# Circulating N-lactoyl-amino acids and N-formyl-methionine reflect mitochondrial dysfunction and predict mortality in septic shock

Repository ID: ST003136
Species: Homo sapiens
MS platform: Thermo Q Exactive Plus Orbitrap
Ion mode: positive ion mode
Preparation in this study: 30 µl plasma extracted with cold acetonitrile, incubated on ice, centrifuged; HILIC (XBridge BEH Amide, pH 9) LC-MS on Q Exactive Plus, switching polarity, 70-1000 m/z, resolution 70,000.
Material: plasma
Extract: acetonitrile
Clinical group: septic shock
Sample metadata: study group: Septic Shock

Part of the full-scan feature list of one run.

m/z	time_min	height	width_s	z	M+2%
717.229	3.12	7.2e4	5	-	-
305.197	3.12	7.2e4	6	-	-
761.256	3.14	5.7e5	5	-	-
138.043	3.14	3.9e5	7	-	-
402.285	3.14	3.5e5	13	-	-
506.179	3.14	2.8e5	5	-	-
188.071	3.14	2.7e5	12	-	-
273.084	3.14	2.3e5	6	-	-
584.356	3.14	2.1e5	14	2	-
415.198	3.14	1.9e5	5	-	-
776.265	3.14	1.7e5	6	-	-
778.279	3.14	1.7e5	6	-	-
104.992	3.14	1.6e5	14	-	-
195.099	3.14	1.2e5	5	-	-
340.130	3.14	1.1e5	10	-	-
526.265	3.14	6.7e4	15	-	-
257.113	3.16	8.2e5	10	-	-
879.374	3.16	6.9e5	16	1	-
360.274	3.16	6.3e5	12	1	-
396.162	3.16	5.2e5	6	-	-
632.231	3.16	5.0e5	19	1	-
606.369	3.16	3.1e5	13	2	-
379.194	3.16	2.6e5	7	-	-
359.262	3.16	2.2e5	16	-	-
765.333	3.16	1.7e5	16	-	-
370.117	3.16	1.4e5	5	-	-
716.434	3.18	4.3e5	16	-	-
628.382	3.18	3.9e5	12	2	-
437.194	3.18	3.2e5	14	-	-
505.185	3.18	3.0e5	27	-	-
370.208	3.18	2.6e5	16	-	-
251.102	3.18	2.5e5	5	-	-
600.347	3.18	2.1e5	12	-	-
399.162	3.18	1.9e5	6	-	-
158.118	3.18	1.8e5	5	-	-
186.076	3.18	1.2e5	6	-	-
114.052	3.20	1.3e6	15	-	-
672.408	3.20	5.9e5	16	2	-
650.395	3.20	5.4e5	14	2	-
456.310	3.20	5.3e5	11	1	-
899.351	3.20	3.5e5	8	-	-
440.692	3.20	3.2e5	15	-	-
193.163	3.20	3.0e5	5	-	-
137.051	3.20	2.7e5	13	-	-
360.202	3.20	1.6e5	5	-	-
384.224	3.20	8.2e4	5	-	-
114.080	3.22	1.0e6	12	-	-
152.022	3.22	4.7e5	8	-	-
113.034	3.22	3.7e5	10	-	-
483.634	3.22	2.1e5	14	3	-
274.201	3.22	2.1e5	11	-	-
81.045	3.22	2.0e5	78	-	-
501.227	3.22	1.9e5	12	-	-
370.172	3.24	1.3e6	8	-	-
358.258	3.24	1.1e6	13	-	-
716.936	3.24	4.0e5	13	-	-
498.644	3.24	2.1e5	14	-	-
258.108	3.24	1.6e5	13	-	-
402.176	3.26	1.3e6	26	1	-
339.141	3.26	8.5e5	9	-	-
694.422	3.26	6.2e5	15	2	-
302.196	3.26	4.2e5	10	-	-
226.082	3.26	4.1e5	14	-	-
371.167	3.26	3.8e5	10	-	-
738.447	3.26	3.5e5	15	2	-
307.065	3.26	2.0e5	6	-	-
256.300	3.26	1.7e5	86	-	-
432.180	3.26	1.1e5	13	-	-
86.071	3.28	4.8e5	10	-	-
124.087	3.28	3.3e5	102	-	-
498.208	3.30	8.1e5	9	1	-
279.131	3.30	4.9e5	8	-	-
227.143	3.30	2.9e5	7	-	-
760.461	3.30	2.5e5	15	2	-
179.107	3.32	8.8e5	25	-	-
500.223	3.32	7.2e5	13	-	-
113.405	3.32	4.0e5	10	-	-
114.733	3.32	3.6e5	13	-	-
99.043	3.32	3.6e5	10	-	-
498.309	3.32	2.9e5	17	-	-
512.985	3.32	2.7e5	15	3	-
717.438	3.32	1.6e5	17	-	-
71.048	3.32	1.3e5	12	-	-
200.074	3.33	9.3e5	9	-	-
485.205	3.33	7.6e5	14	-	-
543.150	3.33	5.5e5	9	-	-
284.185	3.33	5.3e5	9	-	-
527.661	3.33	3.9e5	7	3	-
137.083	3.33	3.3e5	10	-	-
585.160	3.33	3.3e5	15	-	-
80.948	3.33	3.1e5	25	-	-
425.192	3.33	3.1e5	15	-	-
782.473	3.33	2.9e5	8	-	-
155.093	3.33	2.6e5	13	-	-
82.945	3.33	2.0e5	8	-	-
330.227	3.35	5.9e5	13	-	-
288.130	3.35	4.7e5	6	-	-
356.192	3.35	3.2e5	7	-	-
542.335	3.35	2.8e5	10	3	-
321.133	3.35	1.4e5	12	-	-
96.922	3.35	9.3e4	15	-	-
79.006	3.35	8.5e4	5	-	-
96.044	3.37	4.2e5	8	-	-
151.075	3.37	2.7e5	34	-	-
557.011	3.37	1.8e5	13	-	-
804.486	3.37	1.3e5	14	-	-
287.139	3.37	1.1e5	9	-	-
79.228	3.37	9.8e4	6	-	-
175.071	3.39	6.6e5	8	-	-
343.141	3.39	4.9e5	8	-	-
269.074	3.39	2.9e5	7	-	-
557.680	3.39	1.4e5	6	-	-
180.088	3.41	6.5e5	9	-	-
272.185	3.41	6.4e5	9	1	-
159.076	3.41	3.7e5	24	-	-
156.077	3.41	2.7e5	11	-	-
328.212	3.41	2.7e5	22	-	-
142.086	3.41	2.4e5	8	-	-
514.337	3.41	2.0e5	14	1	-
177.087	3.41	1.5e5	8	-	-
572.021	3.41	1.4e5	12	-	-
250.126	3.41	9.4e4	13	-	-
576.369	3.41	8.5e4	7	-	-
389.200	3.41	7.4e4	9	-	-
356.125	3.41	7.1e4	14	-	-
849.014	3.41	7.1e4	6	-	-
199.180	3.41	6.9e4	18	-	-
229.082	3.43	8.9e5	8	1	-
133.050	3.43	4.2e5	8	-	-
157.061	3.43	4.1e5	8	-	-
181.061	3.43	3.7e5	9	-	-
211.071	3.43	3.6e5	8	-	-
97.028	3.43	2.6e5	8	-	-
210.134	3.43	2.1e5	8	-	-
299.237	3.43	1.3e5	8	-	-
196.097	3.43	1.1e5	7	-	-
351.066	3.43	1.1e5	8	-	-
619.443	3.43	1.0e5	5	-	-
285.258	3.43	1.0e5	9	-	-
292.154	3.43	9.7e4	8	-	-
586.362	3.43	9.1e4	13	3	-
367.222	3.43	9.0e4	8	-	-
408.179	3.43	7.4e4	11	-	-
119.090	3.43	6.9e4	14	-	-
175.075	3.43	6.8e4	6	-	-
92.037	3.43	6.6e4	30	-	-
372.202	3.43	6.4e4	13	-	-
100.112	3.45	1.2e6	5	-	-
257.150	3.45	1.1e6	9	1	-
159.051	3.45	1.8e5	7	-	-
160.133	3.45	1.6e5	9	-	-
122.024	3.45	1.4e5	8	-	-
282.160	3.45	1.3e5	9	-	-
585.270	3.45	1.2e5	7	-	-
188.067	3.45	1.0e5	36	-	-
248.128	3.45	1.0e5	6	-	-
378.177	3.45	1.0e5	7	-	-
193.086	3.45	9.7e4	5	-	-
201.087	3.45	9.5e4	8	-	-
259.093	3.47	6.6e5	9	1	-
139.050	3.47	6.3e5	9	-	-
125.164	3.47	4.8e5	4	-	-
329.114	3.47	2.7e5	11	1	-
111.055	3.47	1.6e5	13	-	-
79.228	3.47	1.5e5	6	-	-
179.147	3.47	1.3e5	5	-	-
454.091	3.47	1.1e5	9	-	-
169.061	3.47	8.8e4	7	-	-
165.076	3.47	8.7e4	8	-	-
251.102	3.47	8.0e4	9	-	-
87.092	3.47	7.3e4	7	-	-
615.713	3.47	6.6e4	12	-	-
296.070	3.49	1.1e6	11	1	-
91.054	3.49	3.5e5	7	-	-
149.071	3.49	1.6e5	13	-	-
223.072	3.49	1.6e5	9	-	-
206.102	3.49	1.3e5	9	-	-
98.071	3.49	1.2e5	35	-	-
418.554	3.49	9.4e4	15	-	-
318.228	3.49	7.7e4	8	-	-
193.061	3.49	7.5e4	7	-	-
79.672	3.49	7.5e4	12	-	-
376.096	3.51	9.5e5	15	1	-
224.128	3.51	1.5e5	12	-	-
404.301	3.51	1.3e5	9	-	-
121.040	3.51	1.2e5	12	-	-
368.125	3.51	1.0e5	15	-	-
168.088	3.51	7.9e4	9	-	-
447.185	3.53	3.2e5	6	2	-
340.130	3.53	2.7e5	12	-	-
621.304	3.53	2.1e5	6	-	-
416.316	3.53	7.5e4	6	-	-
150.113	3.55	1.4e6	7	-	-
163.042	3.55	1.3e6	9	1	4
312.172	3.55	1.1e6	5	1	-
126.066	3.55	9.4e5	6	-	-
537.366	3.55	5.3e5	5	1	-
298.115	3.55	4.8e5	8	1	-
102.128	3.55	3.5e5	7	-	-
603.293	3.55	3.0e5	6	-	-
